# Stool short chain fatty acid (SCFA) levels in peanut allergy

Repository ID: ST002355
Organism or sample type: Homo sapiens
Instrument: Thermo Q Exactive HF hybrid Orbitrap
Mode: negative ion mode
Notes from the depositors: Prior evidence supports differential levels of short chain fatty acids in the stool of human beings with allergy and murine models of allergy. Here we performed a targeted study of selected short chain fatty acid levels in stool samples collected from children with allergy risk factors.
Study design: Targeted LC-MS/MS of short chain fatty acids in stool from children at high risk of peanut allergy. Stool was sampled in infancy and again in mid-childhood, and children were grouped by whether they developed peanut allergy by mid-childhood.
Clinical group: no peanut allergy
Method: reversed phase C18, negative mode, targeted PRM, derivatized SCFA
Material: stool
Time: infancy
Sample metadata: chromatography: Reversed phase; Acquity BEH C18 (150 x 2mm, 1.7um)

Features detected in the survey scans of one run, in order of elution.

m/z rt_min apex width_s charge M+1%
327.859 5.84 4.9e3 18 - -
303.932 5.84 3.8e3 5 - -
292.909 5.84 9.2e3 50 - -
211.061 5.84 8.1e3 3 - -
359.871 5.84 7.6e3 38 - -
166.926 5.84 6.2e3 2 - -
229.937 5.84 6.0e3 44 - -
237.924 5.84 5.7e3 63 - -
154.932 5.84 5.1e3 61 - -
186.887 5.84 4.3e3 16 - -
172.097 5.85 1.0e4 47 - -
210.983 5.85 6.2e3 43 - -
222.983 5.85 6.1e3 25 - -
287.912 5.85 4.6e3 7 - -
189.920 5.85 4.4e3 2 - -
245.103 5.85 4.1e3 2 - -
334.880 5.85 4.0e3 3 - -
180.912 5.85 4.0e3 4 - -
227.092 5.85 3.9e3 2 - -
221.902 5.85 8.5e3 22 - -
369.906 5.85 8.4e3 38 - -
218.934 5.85 5.3e3 6 - -
224.913 5.85 5.2e3 63 - -
398.886 5.85 4.5e3 7 - -
282.073 5.86 1.3e4 4 - -
226.997 5.86 1.3e4 65 - -
339.908 5.86 9.7e3 34 - -
181.937 5.86 8.7e3 23 - -
218.970 5.86 5.9e3 40 - -
182.896 5.86 5.4e3 25 - -
301.934 5.86 4.9e3 44 - -
208.036 5.86 4.1e3 3 - -
250.047 5.87 2.0e4 4 - -
293.885 5.87 1.3e4 66 - -
174.996 5.87 7.9e3 4 - -
417.925 5.87 6.6e3 64 - -
324.882 5.87 5.1e3 38 - -
367.906 5.87 5.0e3 25 - -
280.919 5.87 4.6e3 5 - -
201.076 5.87 4.1e3 17 - -
322.893 5.87 3.9e3 4 - -
309.879 5.88 1.4e4 61 - -
166.926 5.88 8.4e3 7 - -
207.012 5.88 3.9e3 3 - -
345.864 5.88 5.8e3 18 - -
155.930 5.88 4.7e3 8 - -
306.067 5.88 4.2e3 2 - -
294.985 5.89 4.2e3 5 - -
153.932 5.89 9.2e3 66 - -
174.914 5.89 8.3e3 7 - -
157.871 5.89 8.3e3 10 - -
207.878 5.89 5.5e3 7 - -
237.907 5.89 4.8e3 30 - -
354.896 5.89 3.9e3 5 - -
288.076 5.90 2.5e4 3 - -
265.890 5.90 1.4e4 67 - -
348.989 5.90 9.7e3 3 - -
314.851 5.90 5.8e3 57 - -
377.867 5.90 5.7e3 25 - -
159.868 5.90 4.0e3 2 - -
385.873 5.90 3.9e3 3 - -
315.095 5.90 2.0e4 3 - -
215.868 5.90 1.6e4 64 - -
240.911 5.90 1.0e4 54 - -
182.899 5.90 9.5e3 66 - -
154.989 5.90 9.2e3 64 - -
164.928 5.90 7.4e3 2 - -
163.039 5.90 5.4e3 11 - -
325.906 5.90 4.6e3 9 - -
253.096 5.90 4.6e3 2 - -
351.095 5.90 4.1e3 2 - -
159.886 5.90 3.7e3 12 - -
320.086 5.90 1.7e4 4 - -
290.073 5.90 8.3e3 3 - -
180.923 5.90 6.6e3 4 - -
239.053 5.90 5.2e3 51 - -
180.812 5.90 4.7e3 5 - -
224.803 5.90 4.6e3 13 - -
328.894 5.90 4.4e3 2 - -
390.892 5.90 4.1e3 5 - -
349.997 5.90 3.9e3 2 - -
334.880 5.90 3.8e3 2 - -
319.888 5.90 3.8e3 4 - -
350.987 5.91 6.2e3 2 - -
351.901 5.91 5.7e3 64 - -
214.107 5.91 4.8e3 27 - -
227.038 5.91 1.1e4 18 - -
197.125 5.91 5.6e3 6 - -
192.890 5.91 4.9e3 43 - -
304.917 5.92 7.1e3 15 - -
492.806 5.92 4.2e3 8 - -
314.874 5.92 4.2e3 9 - -
276.922 5.92 4.5e3 17 - -
283.947 5.93 8.2e3 20 - -
216.918 5.93 6.2e3 18 - -
191.931 5.93 6.5e3 16 - -
164.895 5.93 6.4e3 54 - -
196.946 5.94 1.5e4 5 - -
180.923 5.94 5.3e3 2 - -
205.839 5.94 1.6e4 47 - -
207.836 5.94 1.3e4 50 - -
291.865 5.94 8.1e3 29 - -
350.858 5.94 6.9e3 64 - -
180.929 5.94 6.2e3 6 - -
319.888 5.94 4.5e3 2 - -
240.903 5.94 4.4e3 22 - -
309.870 5.95 1.1e4 57 - -
365.889 5.95 5.6e3 4 - -
244.888 5.95 5.0e3 61 - -
356.888 5.95 4.0e3 2 - -
159.868 5.95 3.9e3 11 - -
295.882 5.95 4.7e3 60 - -
283.954 5.95 3.9e3 8 - -
416.242 5.96 1.3e4 3 - -
217.865 5.96 1.1e4 64 - -
341.089 5.96 1.0e4 3 - -
190.904 5.96 3.8e3 6 - -
274.960 5.97 4.2e3 46 - -
405.066 5.97 1.1e4 3 - -
291.074 5.97 1.0e4 3 - -
337.079 5.97 8.7e3 3 - -
161.893 5.97 6.1e3 63 - -
180.923 5.97 5.9e3 5 - -
355.893 5.97 4.7e3 33 - -
364.040 5.97 4.3e3 2 - -
336.891 5.97 4.2e3 11 - -
296.052 5.97 3.9e3 3 - -
180.812 5.97 3.8e3 4 - -
250.047 5.98 1.9e4 3 - -
200.997 5.98 1.7e4 3 - -
235.990 5.98 1.0e4 7 - -
174.996 5.98 7.7e3 7 - -
189.132 5.98 6.9e3 2 - -
180.930 5.98 5.9e3 2 - -
172.936 5.98 5.4e3 7 - -
469.913 5.98 4.3e3 9 - -
193.926 5.98 4.2e3 9 - -
174.915 5.98 4.0e3 2 - -
298.942 5.98 3.9e3 7 - -
301.918 5.98 1.4e4 68 - -
181.015 5.98 5.9e3 7 - -
268.057 5.98 4.7e3 3 - -
280.919 5.98 4.0e3 4 - -
196.946 5.99 1.6e4 25 - -
194.988 5.99 4.2e3 39 - -
256.920 5.99 3.8e3 5 - -
303.932 5.99 4.4e3 6 - -
385.868 5.99 3.8e3 5 - -
377.844 6.00 3.9e3 14 - -
273.918 6.00 1.1e4 66 - -
392.846 6.00 5.0e3 3 - -
218.934 6.00 4.2e3 14 - -
171.831 6.00 4.1e3 2 - -
381.915 6.00 4.0e3 11 - -
162.019 6.01 1.2e4 32 - -
235.861 6.01 1.0e4 2 - -
278.921 6.01 7.1e3 37 - -
293.126 6.01 4.9e3 2 - -
294.985 6.01 4.1e3 5 - -
226.900 6.01 4.2e3 7 - -
164.928 6.02 5.9e3 2 - -
171.102 6.02 4.5e3 3 - -
360.131 6.03 4.4e3 2 - -
453.855 6.03 3.8e3 4 - -
157.871 6.03 7.3e3 7 - -
164.034 6.03 3.7e3 11 - -
493.268 6.04 5.5e3 2 - -
315.864 6.04 4.5e3 19 - -
387.115 6.04 3.8e3 6 - -
174.996 6.04 7.8e3 3 - -
181.015 6.04 6.1e3 3 - -
207.051 6.04 4.0e3 3 - -
204.936 6.04 4.0e3 2 - -
231.871 6.04 3.9e3 2 - -
198.966 6.04 3.8e3 8 - -
390.892 6.04 3.7e3 2 - -
182.921 6.04 5.6e3 21 - -
155.930 6.04 4.3e3 35 - -
286.970 6.04 3.8e3 13 - -
284.089 6.05 1.6e4 5 - -
265.131 6.05 1.2e4 2 - -
336.168 6.05 7.0e3 3 - -
398.082 6.05 1.1e4 5 - -
169.050 6.05 5.1e3 45 - -
213.982 6.05 4.9e3 38 - -
245.103 6.06 4.0e3 13 - -
330.094 6.06 3.8e3 3 - -
193.926 6.06 3.8e3 9 - -
411.855 6.06 5.5e3 63 - -
257.103 6.06 3.9e3 8 - -
162.982 6.07 3.7e3 2 - -
164.928 6.07 4.8e3 8 - -
390.892 6.07 4.4e3 2 - -
325.906 6.07 3.9e3 12 - -
216.013 6.08 4.1e3 6 - -
393.849 6.08 5.0e3 16 - -
225.061 6.08 4.0e3 9 - -
163.039 6.08 4.3e3 9 - -
405.876 6.08 4.3e3 8 - -
322.152 6.09 1.8e4 2 - -
